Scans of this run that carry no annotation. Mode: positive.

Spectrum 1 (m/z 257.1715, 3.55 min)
| m/z | intensidade |
| ----- | ----- |
| 257.175 | 10000 |
| 208.816 | 1570 |
| 181.129 | 1256 |
| 140.145 | 1211 |
| 240.143 | 1166 |
| 97.990 | 1121 |
| 165.129 | 1121 |
| 234.901 | 1121 |
| 199.094 | 986 |
| 211.122 | 762 |
| 209.100 | 538 |

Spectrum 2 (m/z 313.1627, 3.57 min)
| m/z | intensidade |
| ----- | ----- |
| 313.160 | 10000 |
| 311.180 | 2708 |
| 171.978 | 1266 |
| 199.092 | 1223 |
| 179.013 | 1092 |
| 238.913 | 1005 |
| 278.952 | 961 |
| 311.250 | 961 |
| 158.014 | 917 |
| 221.983 | 829 |
| 165.089 | 742 |
| 149.062 | 699 |
| 252.998 | 699 |
| 258.229 | 699 |

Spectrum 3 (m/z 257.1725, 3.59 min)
| m/z | intensidade |
| ----- | ----- |
| 257.171 | 10000 |
| 123.115 | 991 |
| 245.154 | 589 |
| 189.042 | 468 |
| 205.968 | 468 |
| 104.077 | 428 |
| 128.941 | 428 |
| 232.030 | 388 |
| 184.135 | 375 |
| 197.009 | 375 |
| 167.065 | 361 |
| 172.039 | 361 |
| 179.083 | 361 |
| 193.139 | 361 |

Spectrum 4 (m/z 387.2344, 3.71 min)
| m/z | intensidade |
| ----- | ----- |
| 387.233 | 10000 |
| 385.224 | 271 |
| 368.273 | 206 |
| 351.111 | 88 |
| 289.017 | 78 |
| 151.111 | 76 |
| 250.174 | 76 |
| 334.881 | 69 |
| 265.155 | 66 |
| 331.180 | 66 |
| 358.076 | 66 |
| 117.091 | 64 |
| 332.079 | 64 |
| 310.238 | 62 |

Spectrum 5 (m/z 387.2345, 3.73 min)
| m/z | intensidade |
| ----- | ----- |
| 387.235 | 10000 |
| 385.216 | 121 |
| 385.116 | 113 |
| 263.925 | 82 |
| 241.103 | 76 |
| 326.075 | 74 |
| 118.091 | 64 |
| 369.004 | 64 |
| 151.094 | 59 |
| 308.039 | 59 |
| 176.133 | 57 |
| 145.030 | 55 |
| 154.928 | 53 |
| 306.108 | 53 |

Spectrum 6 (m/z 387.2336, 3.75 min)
| m/z | intensidade |
| ----- | ----- |
| 387.234 | 10000 |
| 385.218 | 133 |
| 249.094 | 120 |
| 329.035 | 90 |
| 221.153 | 77 |
| 289.129 | 77 |
| 145.031 | 72 |
| 264.064 | 69 |
| 338.946 | 67 |
| 284.697 | 64 |
| 328.054 | 64 |
| 123.117 | 61 |
| 234.071 | 59 |
| 322.177 | 59 |

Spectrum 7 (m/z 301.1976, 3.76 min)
| m/z | intensidade |
| ----- | ----- |
| 301.199 | 10000 |
| 299.178 | 2443 |
| 177.118 | 945 |
| 235.922 | 912 |
| 220.104 | 782 |
| 201.079 | 749 |
| 225.885 | 717 |
| 141.115 | 684 |
| 265.158 | 651 |
| 107.082 | 489 |

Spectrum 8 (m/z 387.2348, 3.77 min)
| m/z | intensidade |
| ----- | ----- |
| 387.235 | 10000 |
| 385.228 | 1057 |
| 177.060 | 646 |
| 202.099 | 352 |
| 246.160 | 352 |
| 149.099 | 305 |
| 385.166 | 305 |
| 145.045 | 293 |
| 213.148 | 293 |
| 324.071 | 258 |
| 365.988 | 246 |
| 103.982 | 235 |
| 349.241 | 235 |
| 179.078 | 223 |

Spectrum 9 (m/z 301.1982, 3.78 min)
| m/z | intensidade |
| ----- | ----- |
| 301.197 | 10000 |
| 299.181 | 1367 |
| 123.111 | 645 |
| 136.123 | 547 |
| 177.093 | 547 |
| 250.102 | 547 |
| 183.993 | 508 |
| 195.958 | 488 |
| 267.998 | 488 |
| 148.878 | 469 |
| 212.945 | 449 |
| 229.056 | 449 |
| 203.104 | 391 |
| 247.175 | 391 |

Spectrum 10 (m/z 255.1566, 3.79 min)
| m/z | intensidade |
| ----- | ----- |
| 255.156 | 10000 |
| 237.151 | 427 |
| 180.107 | 404 |
| 231.033 | 404 |
| 174.958 | 337 |
| 237.021 | 315 |

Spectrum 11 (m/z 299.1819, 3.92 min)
| m/z | intensidade |
| ----- | ----- |
| 299.177 | 10000 |
| 209.063 | 1194 |
| 235.144 | 1062 |
| 239.060 | 1062 |
| 286.004 | 1062 |
| 241.041 | 929 |
| 195.025 | 885 |
| 242.179 | 575 |
| 242.998 | 487 |

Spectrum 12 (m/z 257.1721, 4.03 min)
| m/z | intensidade |
| ----- | ----- |
| 257.173 | 10000 |
| 176.001 | 3271 |
| 95.086 | 2632 |
| 197.153 | 1578 |
| 193.149 | 1504 |
| 223.067 | 1241 |
| 223.824 | 1241 |
| 221.198 | 1203 |
| 253.158 | 1203 |
| 147.078 | 1165 |
| 217.950 | 1090 |
| 143.092 | 1053 |
| 210.094 | 1015 |
| 166.944 | 940 |

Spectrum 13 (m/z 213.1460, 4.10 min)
| m/z | intensidade |
| ----- | ----- |
| 213.148 | 10000 |
| 180.051 | 1622 |
| 137.092 | 1404 |
| 84.962 | 1316 |
| 191.069 | 1140 |
| 119.082 | 1096 |
| 134.018 | 1009 |
| 152.029 | 1009 |
| 125.099 | 965 |
| 194.120 | 965 |
| 144.999 | 789 |
| 152.071 | 789 |
| 162.001 | 746 |
| 117.044 | 526 |

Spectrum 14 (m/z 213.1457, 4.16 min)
| m/z | intensidade |
| ----- | ----- |
| 213.144 | 10000 |
| 149.951 | 1523 |
| 174.020 | 1523 |
| 142.937 | 1428 |
| 167.143 | 1143 |
| 195.122 | 1143 |
| 143.077 | 1095 |
| 84.960 | 1000 |
| 186.974 | 1000 |
| 193.158 | 762 |
| 143.996 | 667 |

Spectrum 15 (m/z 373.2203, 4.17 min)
| m/z | intensidade |
| ----- | ----- |
| 373.217 | 10000 |
| 333.129 | 955 |
| 371.237 | 902 |
| 184.132 | 849 |
| 269.166 | 822 |
| 149.012 | 769 |
| 101.024 | 663 |
| 192.888 | 583 |
| 247.057 | 583 |
| 157.085 | 451 |
| 236.945 | 451 |
| 339.140 | 451 |

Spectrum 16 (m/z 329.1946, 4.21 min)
| m/z | intensidade |
| ----- | ----- |
| 316.056 | 10000 |
| 245.044 | 2488 |
| 273.016 | 1770 |
| 327.219 | 1722 |
| 173.070 | 1675 |
| 316.090 | 1339 |
| 203.105 | 1244 |
| 245.014 | 1148 |
| 137.132 | 1005 |
| 260.953 | 957 |
| 317.057 | 909 |
| 301.040 | 861 |
| 312.107 | 861 |
| 327.007 | 765 |

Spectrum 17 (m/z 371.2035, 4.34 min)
| m/z | intensidade |
| ----- | ----- |
| 371.207 | 10000 |
| 343.082 | 2321 |
| 329.109 | 2222 |
| 369.225 | 1333 |
| 358.102 | 914 |
| 98.973 | 864 |
| 292.972 | 815 |
| 198.113 | 692 |
| 259.121 | 593 |
| 315.067 | 593 |
| 207.080 | 568 |
| 357.099 | 568 |
| 181.010 | 543 |
| 329.065 | 543 |

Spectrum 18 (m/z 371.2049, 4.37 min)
| m/z | intensidade |
| ----- | ----- |
| 371.201 | 10000 |
| 343.081 | 7778 |
| 309.031 | 3889 |
| 251.065 | 3264 |
| 329.056 | 2847 |
| 299.052 | 2084 |
| 231.072 | 2014 |
| 358.110 | 1945 |
| 199.036 | 1805 |
| 84.082 | 1736 |
| 301.125 | 1597 |
| 311.973 | 1597 |
| 351.109 | 1528 |
| 369.236 | 1528 |

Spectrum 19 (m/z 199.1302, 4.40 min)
| m/z | intensidade |
| ----- | ----- |
| 81.030 | 10000 |
| 111.041 | 2773 |
| 199.131 | 2190 |
| 139.072 | 1678 |
| 153.963 | 1387 |
| 112.044 | 1350 |
| 141.087 | 1277 |
| 178.096 | 1168 |
| 119.054 | 1058 |
| 126.093 | 1022 |
| 128.951 | 985 |
| 109.100 | 949 |
| 146.962 | 949 |
| 182.959 | 949 |

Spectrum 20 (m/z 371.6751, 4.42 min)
| m/z | intensidade |
| ----- | ----- |
| 371.675 | 10000 |
| 343.086 | 2861 |
| 262.122 | 1378 |
| 340.654 | 1307 |
| 362.678 | 1166 |
| 188.078 | 1096 |
| 278.100 | 1096 |
| 327.081 | 1096 |
| 271.124 | 1060 |
| 257.743 | 1025 |
| 320.159 | 1025 |
| 181.012 | 989 |
| 349.663 | 989 |
| 248.102 | 954 |

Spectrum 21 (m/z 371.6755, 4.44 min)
| m/z | intensidade |
| ----- | ----- |
| 371.677 | 10000 |
| 343.083 | 1721 |
| 139.075 | 1221 |
| 350.168 | 1017 |
| 328.150 | 782 |
| 349.172 | 657 |
| 341.158 | 641 |
| 344.085 | 626 |
| 328.061 | 610 |
| 215.100 | 595 |
| 248.124 | 579 |
| 257.117 | 579 |
| 340.661 | 548 |
| 259.028 | 501 |

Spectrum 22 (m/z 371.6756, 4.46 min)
| m/z | intensidade |
| ----- | ----- |
| 371.676 | 10000 |
| 343.079 | 6499 |
| 199.126 | 1127 |
| 203.070 | 825 |
| 207.161 | 825 |
| 292.131 | 745 |
| 315.081 | 684 |
| 344.090 | 684 |
| 357.090 | 684 |
| 135.962 | 624 |
| 200.078 | 624 |
| 270.054 | 624 |
| 272.113 | 624 |
| 286.095 | 624 |

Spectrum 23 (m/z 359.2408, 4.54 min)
| m/z | intensidade |
| ----- | ----- |
| 359.239 | 10000 |
| 357.224 | 1031 |
| 228.024 | 457 |
| 84.081 | 427 |
| 181.122 | 368 |
| 289.967 | 339 |
| 153.043 | 324 |
| 331.049 | 324 |
| 243.137 | 294 |
| 353.870 | 294 |
| 223.077 | 280 |
| 301.130 | 280 |
| 285.919 | 265 |
| 281.078 | 250 |

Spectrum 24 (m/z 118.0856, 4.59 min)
| m/z | intensidade |
| ----- | ----- |
| 118.084 | 10000 |
| 112.013 | 1015 |

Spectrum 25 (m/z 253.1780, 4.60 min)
| m/z | intensidade |
| ----- | ----- |
| 253.176 | 10000 |
| 123.119 | 1642 |
| 173.984 | 947 |
| 178.098 | 821 |
| 109.101 | 652 |
| 236.006 | 632 |
| 236.160 | 632 |
| 245.029 | 632 |
| 178.980 | 611 |
| 194.938 | 611 |
| 230.986 | 611 |
| 237.141 | 611 |
| 213.044 | 590 |
| 239.045 | 590 |

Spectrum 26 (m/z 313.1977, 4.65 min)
| m/z | intensidade |
| ----- | ----- |
| 313.199 | 10000 |
| 123.111 | 944 |
| 190.122 | 916 |
| 311.180 | 789 |
| 184.132 | 563 |
| 251.094 | 563 |
| 256.817 | 535 |
| 169.090 | 521 |
| 311.238 | 521 |
| 81.068 | 394 |
| 215.039 | 394 |
| 105.030 | 380 |
| 236.046 | 380 |
| 237.101 | 380 |

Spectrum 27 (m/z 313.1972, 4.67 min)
| m/z | intensidade |
| ----- | ----- |
| 313.199 | 10000 |
| 254.060 | 905 |
| 145.050 | 884 |
| 143.094 | 800 |
| 250.147 | 716 |
| 270.103 | 674 |
| 297.291 | 674 |
| 271.113 | 590 |
| 75.023 | 547 |
| 149.054 | 526 |
| 223.131 | 526 |
| 300.061 | 526 |
| 237.101 | 505 |
| 245.156 | 505 |

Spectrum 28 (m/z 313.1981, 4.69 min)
| m/z | intensidade |
| ----- | ----- |
| 313.197 | 10000 |
| 254.056 | 791 |
| 271.054 | 633 |
| 300.057 | 601 |
| 225.047 | 506 |
| 282.053 | 490 |
| 141.036 | 301 |
| 288.111 | 269 |

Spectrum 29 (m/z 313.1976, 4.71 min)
| m/z | intensidade |
| ----- | ----- |
| 313.200 | 10000 |
| 136.011 | 737 |
| 149.058 | 665 |
| 155.102 | 558 |
| 200.014 | 504 |
| 119.047 | 486 |
| 164.963 | 486 |
| 311.258 | 450 |
| 148.994 | 432 |
| 95.085 | 414 |
| 255.062 | 414 |
| 260.129 | 414 |
| 225.054 | 396 |
| 254.067 | 396 |

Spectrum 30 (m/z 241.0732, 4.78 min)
| m/z | intensidade |
| ----- | ----- |
| 225.043 | 10000 |
| 223.064 | 6372 |
| 224.065 | 3826 |
| 226.043 | 3784 |
| 207.032 | 3186 |
| 209.013 | 2430 |
| 207.007 | 1753 |
| 227.046 | 1394 |
| 227.018 | 1116 |
| 162.972 | 1075 |
| 171.007 | 956 |
| 194.991 | 916 |
| 208.007 | 757 |
| 213.759 | 757 |

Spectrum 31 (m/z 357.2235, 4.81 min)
| m/z | intensidade |
| ----- | ----- |
| 357.224 | 10000 |
| 217.128 | 1027 |
| 202.110 | 846 |
| 290.986 | 815 |
| 189.075 | 786 |
| 355.208 | 695 |
| 207.053 | 634 |
| 291.899 | 574 |
| 311.057 | 453 |
| 315.008 | 423 |

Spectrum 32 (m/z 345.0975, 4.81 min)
| m/z | intensidade |
| ----- | ----- |
| 313.067 | 10000 |
| 345.101 | 7700 |
| 343.119 | 7104 |
| 284.071 | 3533 |
| 312.069 | 2341 |
| 285.072 | 1945 |
| 153.017 | 1786 |
| 314.080 | 1707 |
| 132.043 | 1548 |
| 285.047 | 1389 |
| 329.073 | 1349 |
| 288.069 | 1310 |
| 270.050 | 1111 |
| 163.075 | 952 |

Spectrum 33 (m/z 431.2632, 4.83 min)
| m/z | intensidade |
| ----- | ----- |
| 431.260 | 10000 |
| 132.987 | 748 |
| 192.965 | 748 |
| 323.720 | 698 |
| 202.108 | 598 |
| 371.231 | 573 |
| 370.241 | 549 |
| 283.028 | 449 |
| 315.035 | 399 |
| 308.985 | 349 |
| 276.138 | 274 |

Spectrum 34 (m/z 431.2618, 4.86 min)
| m/z | intensidade |
| ----- | ----- |
| 431.261 | 10000 |
| 429.283 | 1282 |
| 345.240 | 588 |
| 351.178 | 546 |
| 359.445 | 546 |
| 341.243 | 441 |
| 373.143 | 441 |
| 377.001 | 441 |
| 382.451 | 441 |
| 169.024 | 378 |
| 271.115 | 378 |
| 371.226 | 294 |
| 382.163 | 273 |

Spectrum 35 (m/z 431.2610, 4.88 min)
| m/z | intensidade |
| ----- | ----- |
| 431.258 | 10000 |
| 429.283 | 1294 |
| 222.066 | 971 |
| 333.065 | 874 |
| 429.121 | 777 |
| 207.986 | 745 |
| 396.053 | 745 |
| 360.049 | 712 |
| 169.102 | 679 |
| 313.905 | 679 |
| 374.962 | 647 |
| 395.015 | 647 |
| 333.011 | 550 |
| 405.970 | 453 |

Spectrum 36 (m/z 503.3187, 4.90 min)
| m/z | intensidade |
| ----- | ----- |
| 503.318 | 10000 |
| 501.303 | 3748 |
| 117.089 | 711 |
| 483.348 | 662 |
| 244.967 | 533 |
| 205.069 | 517 |
| 175.132 | 452 |
| 463.290 | 452 |
| 222.016 | 420 |
| 337.030 | 388 |
| 384.803 | 388 |
| 250.148 | 372 |
| 333.097 | 372 |
| 404.016 | 372 |

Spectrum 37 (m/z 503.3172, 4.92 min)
| m/z | intensidade |
| ----- | ----- |
| 503.318 | 10000 |
| 501.303 | 1722 |
| 117.090 | 420 |
| 175.132 | 206 |
| 222.127 | 188 |
| 402.925 | 175 |
| 483.362 | 157 |
| 464.238 | 153 |
| 394.752 | 149 |
| 501.359 | 149 |
| 251.183 | 136 |
| 370.943 | 127 |
| 450.724 | 127 |
| 477.102 | 127 |

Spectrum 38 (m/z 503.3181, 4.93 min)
| m/z | intensidade |
| ----- | ----- |
| 503.318 | 10000 |
| 501.303 | 1072 |
| 117.087 | 177 |
| 175.128 | 167 |
| 353.073 | 156 |
| 501.689 | 124 |
| 391.929 | 117 |
| 415.221 | 110 |
| 415.979 | 99 |
| 426.067 | 99 |
| 494.692 | 96 |
| 500.437 | 92 |
| 455.161 | 85 |
| 203.160 | 82 |

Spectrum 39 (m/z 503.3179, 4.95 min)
| m/z | intensidade |
| ----- | ----- |
| 503.317 | 10000 |
| 501.304 | 529 |
| 117.092 | 121 |
| 175.134 | 101 |
| 484.346 | 101 |
| 436.536 | 96 |
| 501.385 | 93 |
| 271.158 | 88 |
| 408.328 | 88 |
| 500.388 | 80 |
| 349.252 | 73 |
| 118.093 | 68 |
| 231.040 | 68 |
| 263.106 | 63 |

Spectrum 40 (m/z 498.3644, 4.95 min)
| m/z | intensidade |
| ----- | ----- |
| 498.359 | 10000 |
| 405.284 | 5195 |
| 175.123 | 4805 |
| 191.143 | 4805 |
| 223.146 | 4675 |
| 225.903 | 4155 |
| 232.963 | 3767 |
| 155.094 | 3506 |
| 261.971 | 3506 |
| 353.195 | 3506 |
| 115.078 | 3247 |
| 118.107 | 3247 |
| 139.040 | 2856 |
| 220.873 | 2856 |

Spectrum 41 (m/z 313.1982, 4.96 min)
| m/z | intensidade |
| ----- | ----- |
| 313.197 | 10000 |
| 291.898 | 1007 |
| 311.176 | 971 |
| 173.953 | 899 |
| 176.023 | 863 |
| 300.056 | 828 |
| 123.111 | 792 |
| 267.004 | 792 |
| 145.046 | 756 |
| 279.233 | 720 |
| 270.908 | 684 |
| 294.212 | 648 |
| 293.236 | 540 |
| 293.355 | 504 |

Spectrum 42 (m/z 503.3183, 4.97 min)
| m/z | intensidade |
| ----- | ----- |
| 503.319 | 10000 |
| 498.363 | 264 |
| 501.297 | 194 |
| 221.135 | 138 |
| 457.903 | 109 |
| 435.917 | 100 |
| 269.050 | 87 |
| 452.700 | 77 |
| 249.146 | 72 |
| 425.120 | 72 |
| 98.984 | 68 |
| 233.184 | 68 |
| 452.294 | 68 |
| 444.517 | 66 |

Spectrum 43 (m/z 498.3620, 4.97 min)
| m/z | intensidade |
| ----- | ----- |
| 291.213 | 10000 |
| 498.366 | 10000 |
| 175.132 | 9814 |
| 117.088 | 8149 |
| 206.148 | 5742 |
| 356.795 | 5371 |
| 356.994 | 5000 |
| 367.287 | 4629 |
| 431.422 | 4629 |
| 171.099 | 4260 |
| 201.054 | 4260 |
| 259.091 | 4260 |
| 231.162 | 4075 |
| 462.250 | 3889 |

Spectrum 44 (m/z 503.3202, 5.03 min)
| m/z | intensidade |
| ----- | ----- |
| 503.318 | 10000 |
| 185.056 | 836 |
| 233.061 | 645 |
| 501.302 | 620 |
| 149.058 | 549 |
| 459.151 | 549 |
| 423.265 | 453 |
| 457.143 | 453 |
| 430.999 | 430 |
| 434.900 | 406 |
| 381.027 | 382 |

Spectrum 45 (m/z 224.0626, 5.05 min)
| m/z | intensidade |
| ----- | ----- |
| 209.008 | 10000 |
| 157.054 | 6858 |
| 199.995 | 5844 |
| 207.031 | 4271 |
| 168.025 | 3934 |
| 191.002 | 3822 |
| 207.137 | 3596 |
| 196.959 | 3484 |
| 164.060 | 3372 |
| 179.968 | 3372 |
| 189.022 | 3260 |
| 165.083 | 3148 |
| 177.054 | 3148 |
| 224.064 | 3034 |

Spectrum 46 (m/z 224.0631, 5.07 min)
| m/z | intensidade |
| ----- | ----- |
| 207.030 | 10000 |
| 209.011 | 5446 |
| 149.025 | 4668 |
| 146.075 | 3777 |
| 189.016 | 3556 |
| 161.011 | 3112 |
| 211.009 | 3001 |
| 180.978 | 2889 |
| 213.984 | 2778 |
| 170.984 | 2668 |
| 202.960 | 2668 |
| 167.072 | 2555 |
| 183.025 | 2555 |
| 193.997 | 2334 |

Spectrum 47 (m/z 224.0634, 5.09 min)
| m/z | intensidade |
| ----- | ----- |
| 224.061 | 10000 |
| 207.033 | 6783 |
| 177.063 | 5803 |
| 209.011 | 5000 |
| 189.039 | 4019 |
| 210.016 | 3752 |
| 183.074 | 3035 |
| 149.021 | 2946 |
| 128.055 | 2857 |
| 209.086 | 2857 |
| 135.112 | 2768 |
| 213.079 | 2768 |
| 165.144 | 2678 |
| 179.060 | 2678 |

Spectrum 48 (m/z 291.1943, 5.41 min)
| m/z | intensidade |
| ----- | ----- |
| 291.194 | 10000 |
| 242.244 | 7084 |
| 156.103 | 5280 |
| 250.150 | 4582 |
| 155.124 | 4167 |
| 284.834 | 3751 |
| 91.050 | 3611 |
| 113.093 | 3473 |
| 122.076 | 3473 |
| 131.064 | 3333 |
| 159.116 | 3333 |
| 107.091 | 2778 |
| 231.131 | 2778 |
| 275.184 | 2778 |

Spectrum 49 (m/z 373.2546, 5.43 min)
| m/z | intensidade |
| ----- | ----- |
| 373.255 | 10000 |
| 371.240 | 6807 |
| 241.040 | 755 |
| 202.105 | 702 |
| 369.157 | 623 |
| 315.045 | 477 |
| 240.078 | 450 |
| 242.185 | 450 |
| 291.115 | 450 |
| 227.142 | 437 |
| 102.089 | 424 |
| 244.079 | 424 |
| 287.120 | 424 |
| 342.085 | 397 |

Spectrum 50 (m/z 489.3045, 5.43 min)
| m/z | intensidade |
| ----- | ----- |
| 489.311 | 10000 |
| 487.321 | 1792 |
| 250.143 | 1333 |
| 350.400 | 1208 |
| 448.162 | 1208 |
| 217.964 | 1042 |
| 487.290 | 1000 |
| 225.070 | 958 |
| 365.163 | 958 |
| 467.022 | 958 |
| 123.114 | 917 |
| 96.052 | 875 |
| 443.971 | 875 |
| 260.083 | 833 |

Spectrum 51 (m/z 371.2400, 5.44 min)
| m/z | intensidade |
| ----- | ----- |
| 371.240 | 10000 |
| 369.215 | 723 |
| 101.059 | 406 |
| 323.162 | 317 |
| 285.071 | 287 |
| 282.087 | 268 |
| 285.109 | 268 |
| 321.815 | 248 |
| 336.032 | 248 |
| 367.056 | 248 |
| 171.084 | 228 |
| 201.101 | 228 |
| 353.283 | 218 |
| 367.242 | 218 |

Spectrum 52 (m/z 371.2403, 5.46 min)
| m/z | intensidade |
| ----- | ----- |
| 371.240 | 10000 |
| 369.222 | 887 |
| 213.094 | 321 |
| 143.080 | 311 |
| 258.992 | 283 |
| 158.928 | 274 |
| 83.046 | 264 |
| 320.195 | 264 |
| 207.154 | 255 |
| 343.190 | 255 |
| 345.047 | 255 |
| 195.111 | 245 |
| 351.165 | 245 |
| 352.846 | 245 |

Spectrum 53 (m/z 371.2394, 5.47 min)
| m/z | intensidade |
| ----- | ----- |
| 371.239 | 10000 |
| 101.059 | 260 |
| 330.081 | 237 |
| 233.056 | 231 |
| 123.123 | 208 |
| 291.692 | 208 |
| 143.092 | 196 |
| 218.172 | 185 |
| 265.083 | 179 |
| 369.223 | 179 |
| 179.013 | 167 |
| 292.099 | 162 |
| 131.085 | 150 |
| 145.054 | 150 |

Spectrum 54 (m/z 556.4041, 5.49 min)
| m/z | intensidade |
| ----- | ----- |
| 117.092 | 10000 |
| 175.133 | 7969 |
| 115.078 | 4492 |
| 546.520 | 4058 |
| 394.258 | 3767 |
| 519.350 | 3623 |
| 118.091 | 3476 |
| 510.200 | 3476 |
| 220.944 | 2609 |
| 520.209 | 2609 |
| 225.116 | 2463 |
| 277.962 | 2463 |
| 387.784 | 2463 |
| 424.989 | 2463 |

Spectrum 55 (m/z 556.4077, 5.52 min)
| m/z | intensidade |
| ----- | ----- |
| 556.401 | 10000 |
| 117.089 | 7427 |
| 175.130 | 6953 |
| 371.099 | 3904 |
| 407.300 | 3333 |
| 99.988 | 3237 |
| 279.017 | 2952 |
| 289.131 | 2761 |
| 323.183 | 2761 |
| 554.333 | 2666 |
| 231.154 | 2476 |
| 278.032 | 2476 |
| 513.034 | 2476 |
| 210.087 | 2380 |

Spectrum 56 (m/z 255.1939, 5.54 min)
| m/z | intensidade |
| ----- | ----- |
| 255.190 | 10000 |
| 203.879 | 1116 |
| 121.103 | 944 |
| 123.073 | 944 |
| 201.170 | 944 |
| 243.108 | 944 |
| 177.161 | 729 |

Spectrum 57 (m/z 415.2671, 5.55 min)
| m/z | intensidade |
| ----- | ----- |
| 415.266 | 10000 |
| 386.209 | 1140 |
| 298.293 | 1055 |
| 383.048 | 1055 |
| 251.096 | 1013 |
| 361.057 | 928 |
| 163.001 | 801 |
| 171.097 | 801 |
| 260.959 | 675 |
| 413.237 | 633 |
| 175.970 | 548 |
| 380.939 | 548 |
| 412.940 | 548 |
| 413.507 | 464 |

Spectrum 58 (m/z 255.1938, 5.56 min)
| m/z | intensidade |
| ----- | ----- |
| 255.194 | 10000 |
| 145.016 | 1787 |
| 163.114 | 1203 |
| 224.994 | 997 |
| 219.211 | 825 |
| 245.969 | 825 |
| 135.060 | 790 |
| 178.059 | 756 |
| 95.085 | 721 |
| 237.188 | 721 |
| 127.109 | 653 |
| 219.064 | 653 |
| 95.037 | 515 |
| 231.929 | 481 |

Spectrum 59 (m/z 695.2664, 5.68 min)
| m/z | intensidade |
| ----- | ----- |
| 323.146 | 10000 |
| 395.105 | 3240 |
| 324.151 | 1698 |
| 366.064 | 1005 |
| 378.136 | 693 |
| 380.103 | 624 |
| 365.068 | 607 |
| 572.666 | 589 |
| 395.033 | 520 |
| 370.194 | 485 |
| 437.196 | 485 |
| 306.090 | 468 |
| 393.096 | 451 |
| 416.032 | 451 |

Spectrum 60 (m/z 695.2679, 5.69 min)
| m/z | intensidade |
| ----- | ----- |
| 323.146 | 10000 |
| 395.103 | 3003 |
| 324.151 | 1591 |
| 365.057 | 1520 |
| 396.110 | 1237 |
| 533.898 | 1237 |
| 656.073 | 1166 |
| 381.085 | 1060 |
| 244.941 | 989 |
| 380.090 | 919 |
| 547.183 | 919 |
| 528.582 | 883 |
| 237.107 | 848 |
| 323.301 | 848 |

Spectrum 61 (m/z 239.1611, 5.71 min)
| m/z | intensidade |
| ----- | ----- |
| 239.161 | 10000 |
| 135.079 | 1091 |
| 163.056 | 974 |
| 158.976 | 561 |
| 198.961 | 561 |
| 111.079 | 531 |
| 237.180 | 531 |
| 145.018 | 501 |
| 223.068 | 443 |

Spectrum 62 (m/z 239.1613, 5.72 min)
| m/z | intensidade |
| ----- | ----- |
| 239.159 | 10000 |
| 133.099 | 2212 |
| 207.108 | 1538 |
| 191.994 | 1443 |
| 192.016 | 1443 |
| 163.056 | 1298 |
| 148.103 | 1202 |
| 193.110 | 1154 |
| 163.154 | 1058 |
| 194.980 | 1058 |
| 202.032 | 1058 |
| 207.968 | 1058 |
| 228.007 | 1058 |
| 223.083 | 914 |

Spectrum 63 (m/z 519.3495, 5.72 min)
| m/z | intensidade |
| ----- | ----- |
| 519.351 | 10000 |
| 517.341 | 1147 |
| 498.497 | 736 |
| 285.156 | 325 |
| 434.488 | 325 |
| 388.967 | 314 |
| 363.098 | 303 |
| 423.481 | 303 |
| 119.094 | 260 |
| 416.085 | 238 |
| 451.121 | 238 |
| 369.039 | 227 |
| 295.105 | 217 |
| 442.489 | 217 |

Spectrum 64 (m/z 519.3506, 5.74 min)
| m/z | intensidade |
| ----- | ----- |
| 519.350 | 10000 |
| 517.334 | 2104 |
| 505.259 | 418 |
| 363.100 | 380 |
| 254.841 | 330 |
| 321.922 | 330 |
| 191.148 | 304 |
| 435.115 | 266 |
| 501.195 | 266 |
| 498.475 | 241 |
| 471.061 | 228 |
| 498.347 | 228 |
| 325.002 | 152 |
| 458.226 | 152 |

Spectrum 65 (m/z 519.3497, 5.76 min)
| m/z | intensidade |
| ----- | ----- |
| 519.350 | 10000 |
| 517.334 | 1857 |
| 507.498 | 480 |
| 225.112 | 407 |
| 364.215 | 355 |
| 323.161 | 334 |
| 487.044 | 334 |
| 384.700 | 282 |
| 423.757 | 282 |
| 425.018 | 271 |
| 399.187 | 261 |
| 424.996 | 261 |
| 493.059 | 250 |
| 508.540 | 240 |

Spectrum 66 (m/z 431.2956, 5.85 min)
| m/z | intensidade |
| ----- | ----- |
| 431.301 | 10000 |
| 429.282 | 2217 |
| 227.148 | 1038 |
| 106.036 | 755 |
| 429.112 | 590 |
| 273.068 | 543 |
| 355.214 | 448 |
| 312.163 | 401 |
| 360.025 | 401 |

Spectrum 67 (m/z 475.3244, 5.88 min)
| m/z | intensidade |
| ----- | ----- |
| 475.325 | 10000 |
| 473.306 | 1215 |
| 417.302 | 981 |
| 393.082 | 584 |
| 385.061 | 561 |
| 81.070 | 514 |
| 134.072 | 514 |
| 415.219 | 514 |
| 426.985 | 514 |
| 332.209 | 491 |
| 175.007 | 467 |
| 246.049 | 467 |
| 388.891 | 444 |
| 305.107 | 421 |

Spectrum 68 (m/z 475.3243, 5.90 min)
| m/z | intensidade |
| ----- | ----- |
| 475.322 | 10000 |
| 381.854 | 600 |
| 175.137 | 454 |
| 193.097 | 418 |
| 348.060 | 382 |
| 133.058 | 327 |
| 393.005 | 327 |
| 309.000 | 309 |
| 320.146 | 309 |
| 410.902 | 291 |
| 178.998 | 273 |
| 173.073 | 255 |

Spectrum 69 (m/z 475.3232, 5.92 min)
| m/z | intensidade |
| ----- | ----- |
| 475.322 | 10000 |
| 175.136 | 1050 |
| 238.040 | 654 |
| 121.026 | 614 |
| 399.985 | 614 |
| 215.025 | 555 |
| 473.283 | 555 |
| 396.173 | 515 |
| 369.120 | 416 |
| 260.166 | 376 |
| 315.044 | 356 |
| 354.912 | 337 |
| 98.031 | 317 |
| 299.185 | 317 |

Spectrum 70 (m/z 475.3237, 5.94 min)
| m/z | intensidade |
| ----- | ----- |
| 475.324 | 10000 |
| 326.830 | 1250 |
| 385.298 | 1133 |
| 412.856 | 1133 |
| 237.100 | 1016 |
| 258.158 | 938 |
| 317.990 | 938 |
| 199.139 | 898 |
| 201.006 | 898 |
| 333.245 | 898 |
| 388.859 | 820 |
| 376.967 | 781 |
| 121.101 | 742 |
| 283.061 | 703 |

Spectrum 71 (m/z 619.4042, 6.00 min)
| m/z | intensidade |
| ----- | ----- |
| 619.404 | 10000 |
| 617.383 | 1735 |
| 388.022 | 605 |
| 307.992 | 540 |
| 401.028 | 475 |
| 265.151 | 458 |
| 472.017 | 425 |
| 616.469 | 425 |
| 617.254 | 409 |
| 587.409 | 376 |
| 593.059 | 360 |
| 81.065 | 344 |
| 456.972 | 344 |
| 219.917 | 327 |

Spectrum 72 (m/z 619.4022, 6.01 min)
| m/z | intensidade |
| ----- | ----- |
| 619.402 | 10000 |
| 617.384 | 1241 |
| 548.477 | 314 |
| 617.331 | 307 |
| 575.755 | 284 |
| 599.444 | 230 |
| 559.635 | 222 |
| 254.146 | 207 |
| 597.982 | 207 |
| 598.559 | 207 |
| 557.994 | 199 |
| 450.836 | 184 |
| 499.073 | 184 |
| 239.183 | 176 |

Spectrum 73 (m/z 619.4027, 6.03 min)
| m/z | intensidade |
| ----- | ----- |
| 619.402 | 10000 |
| 617.383 | 640 |
| 562.865 | 230 |
| 610.676 | 180 |
| 104.070 | 175 |
| 579.969 | 175 |
| 362.073 | 170 |
| 606.005 | 145 |
| 350.954 | 125 |
| 230.260 | 120 |
| 460.153 | 120 |
| 571.163 | 120 |
| 118.091 | 115 |
| 119.097 | 115 |

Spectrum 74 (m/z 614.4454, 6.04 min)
| m/z | intensidade |
| ----- | ----- |
| 614.445 | 10000 |
| 233.172 | 7998 |
| 303.096 | 5059 |
| 585.509 | 4941 |
| 117.091 | 4707 |
| 143.084 | 3530 |
| 95.052 | 3411 |
| 573.180 | 3411 |
| 441.927 | 3176 |
| 454.160 | 3176 |
| 593.361 | 3176 |
| 210.063 | 2705 |
| 292.207 | 2588 |
| 444.065 | 2588 |

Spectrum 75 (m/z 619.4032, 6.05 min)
| m/z | intensidade |
| ----- | ----- |
| 619.403 | 10000 |
| 617.382 | 931 |
| 228.856 | 158 |
| 578.924 | 148 |
| 175.133 | 130 |
| 371.274 | 125 |
| 505.344 | 120 |
| 616.447 | 120 |
| 140.004 | 116 |
| 448.342 | 111 |
| 604.265 | 111 |
| 400.883 | 107 |
| 235.176 | 102 |
| 264.937 | 97 |

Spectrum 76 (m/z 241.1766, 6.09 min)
| m/z | intensidade |
| ----- | ----- |
| 81.030 | 10000 |
| 153.088 | 3525 |
| 139.072 | 2505 |
| 142.058 | 1659 |
| 183.139 | 1333 |
| 241.178 | 785 |
| 184.141 | 474 |
| 140.078 | 459 |
| 154.089 | 459 |
| 110.070 | 385 |
| 168.110 | 326 |
| 116.963 | 296 |
| 80.946 | 252 |
| 211.121 | 178 |

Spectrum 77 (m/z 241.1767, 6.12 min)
| m/z | intensidade |
| ----- | ----- |
| 81.029 | 10000 |
| 139.071 | 4192 |
| 153.086 | 4080 |
| 142.058 | 1982 |
| 183.137 | 1501 |
| 82.026 | 793 |
| 110.065 | 793 |
| 109.063 | 708 |
| 155.971 | 652 |
| 183.107 | 595 |
| 169.124 | 567 |
| 110.078 | 510 |

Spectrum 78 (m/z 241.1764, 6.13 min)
| m/z | intensidade |
| ----- | ----- |
| 81.031 | 10000 |
| 153.084 | 3296 |
| 142.060 | 2798 |
| 154.099 | 1532 |
| 223.202 | 1302 |
| 143.055 | 1073 |
| 183.139 | 1073 |
| 95.042 | 920 |
| 200.967 | 920 |
| 111.074 | 881 |
| 164.073 | 843 |
| 186.122 | 843 |
| 212.019 | 843 |
| 161.066 | 804 |

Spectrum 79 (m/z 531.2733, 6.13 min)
| m/z | intensidade |
| ----- | ----- |
| 119.084 | 10000 |
| 397.197 | 1096 |
| 531.280 | 1038 |
| 118.085 | 848 |
| 263.124 | 848 |
| 120.087 | 804 |
| 133.063 | 673 |
| 133.076 | 526 |
| 411.184 | 526 |
| 85.027 | 424 |
| 342.903 | 409 |
| 199.110 | 395 |
| 236.087 | 395 |
| 135.072 | 380 |

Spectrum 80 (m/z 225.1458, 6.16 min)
| m/z | intensidade |
| ----- | ----- |
| 81.029 | 10000 |
| 137.054 | 2625 |
| 126.029 | 2129 |
| 139.071 | 1832 |
| 156.033 | 1782 |
| 167.106 | 1584 |
| 181.008 | 1584 |
| 216.982 | 1534 |
| 81.008 | 1486 |
| 169.050 | 1436 |
| 205.070 | 1436 |
| 174.089 | 1287 |
| 188.149 | 1287 |
| 108.079 | 1238 |

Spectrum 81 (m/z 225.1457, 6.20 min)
| m/z | intensidade |
| ----- | ----- |
| 81.030 | 10000 |
| 126.029 | 1947 |
| 137.057 | 1311 |
| 225.143 | 1199 |
| 144.035 | 1161 |
| 210.035 | 1161 |
| 133.079 | 1124 |
| 99.044 | 1049 |
| 207.049 | 1049 |
| 209.178 | 1049 |
| 165.016 | 1011 |
| 111.040 | 974 |
| 180.009 | 936 |
| 204.007 | 936 |

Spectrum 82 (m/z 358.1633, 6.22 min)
| m/z | intensidade |
| ----- | ----- |
| 358.164 | 10000 |
| 277.127 | 1145 |
| 158.994 | 752 |
| 233.034 | 701 |
| 133.034 | 667 |
| 317.049 | 598 |
| 85.033 | 581 |
| 156.044 | 547 |
| 147.029 | 530 |
| 149.013 | 530 |
| 335.186 | 530 |
| 335.249 | 530 |
| 266.910 | 496 |
| 278.136 | 496 |

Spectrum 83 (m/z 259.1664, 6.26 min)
| m/z | intensidade |
| ----- | ----- |
| 259.167 | 10000 |
| 164.055 | 1567 |
| 230.082 | 801 |
| 123.115 | 662 |
| 153.008 | 662 |
| 257.147 | 627 |

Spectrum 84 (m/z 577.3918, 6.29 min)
| m/z | intensidade |
| ----- | ----- |
| 577.391 | 10000 |
| 575.367 | 801 |
| 349.176 | 540 |
| 385.026 | 505 |
| 396.073 | 505 |
| 444.833 | 505 |
| 119.108 | 470 |
| 233.180 | 401 |
| 465.858 | 383 |
| 272.167 | 366 |
| 174.968 | 349 |
| 525.267 | 296 |
| 464.000 | 226 |
| 404.190 | 209 |

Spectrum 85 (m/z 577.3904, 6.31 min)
| m/z | intensidade |
| ----- | ----- |
| 577.393 | 10000 |
| 575.380 | 1157 |
| 320.977 | 472 |
| 485.424 | 456 |
| 323.921 | 391 |
| 216.055 | 358 |
| 483.025 | 358 |
| 233.171 | 326 |
| 265.106 | 277 |
| 458.856 | 277 |
| 480.777 | 261 |
| 302.837 | 244 |
| 575.426 | 244 |
| 253.135 | 228 |

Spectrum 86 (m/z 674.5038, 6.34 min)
| m/z | intensidade |
| ----- | ----- |
| 674.512 | 10000 |
| 117.090 | 9565 |
| 175.132 | 5869 |
| 233.172 | 5361 |
| 657.461 | 4709 |
| 101.096 | 2463 |
| 518.468 | 2319 |
| 598.041 | 2319 |
| 115.075 | 2246 |
| 658.482 | 2246 |
| 539.874 | 2174 |
| 407.312 | 2102 |
| 635.931 | 2029 |
| 480.266 | 1957 |

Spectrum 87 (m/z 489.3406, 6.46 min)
| m/z | intensidade |
| ----- | ----- |
| 489.338 | 10000 |
| 487.324 | 1144 |
| 245.029 | 1046 |
| 428.172 | 1046 |
| 204.940 | 948 |
| 345.202 | 817 |
| 101.069 | 784 |
| 290.928 | 784 |
| 270.995 | 686 |
| 275.140 | 686 |
| 325.145 | 588 |
| 353.174 | 555 |
| 399.962 | 523 |
| 365.014 | 490 |

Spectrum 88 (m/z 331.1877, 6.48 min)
| m/z | intensidade |
| ----- | ----- |
| 331.184 | 10000 |
| 216.131 | 1586 |
| 226.070 | 1219 |
| 143.091 | 1179 |
| 123.117 | 935 |
| 171.007 | 854 |
| 202.111 | 651 |
| 270.958 | 651 |
| 149.058 | 610 |
| 329.164 | 529 |

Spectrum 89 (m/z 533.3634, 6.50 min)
| m/z | intensidade |
| ----- | ----- |
| 533.368 | 10000 |
| 316.930 | 1438 |
| 498.492 | 1242 |
| 209.156 | 784 |
| 320.951 | 751 |
| 224.955 | 719 |
| 462.984 | 654 |
| 530.255 | 654 |
| 531.344 | 654 |
| 348.133 | 588 |
| 289.942 | 555 |
| 481.742 | 555 |
| 245.049 | 523 |
| 272.984 | 523 |

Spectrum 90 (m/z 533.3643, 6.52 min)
| m/z | intensidade |
| ----- | ----- |
| 533.364 | 10000 |
| 531.344 | 1831 |
| 527.874 | 1597 |
| 371.184 | 1503 |
| 315.100 | 1361 |
| 338.985 | 1174 |
| 445.064 | 1174 |
| 466.520 | 1080 |
| 302.959 | 1033 |
| 232.072 | 986 |
| 335.162 | 986 |
| 412.756 | 986 |
| 476.406 | 986 |
| 299.052 | 939 |

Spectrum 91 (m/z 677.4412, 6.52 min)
| m/z | intensidade |
| ----- | ----- |
| 677.445 | 10000 |
| 675.433 | 1395 |
| 101.097 | 514 |
| 117.082 | 514 |
| 311.985 | 426 |
| 674.592 | 411 |
| 133.090 | 352 |
| 383.435 | 352 |
| 457.550 | 352 |
| 664.043 | 352 |
| 503.365 | 323 |
| 535.909 | 323 |
| 398.011 | 308 |
| 510.903 | 308 |

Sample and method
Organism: Citrus sinensis
Mass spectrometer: maXis 4G
Study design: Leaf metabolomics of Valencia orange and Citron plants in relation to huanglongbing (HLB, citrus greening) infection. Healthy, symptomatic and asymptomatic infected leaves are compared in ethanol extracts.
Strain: Valencia orange
Extract: ethanol
Material: leaf
Title: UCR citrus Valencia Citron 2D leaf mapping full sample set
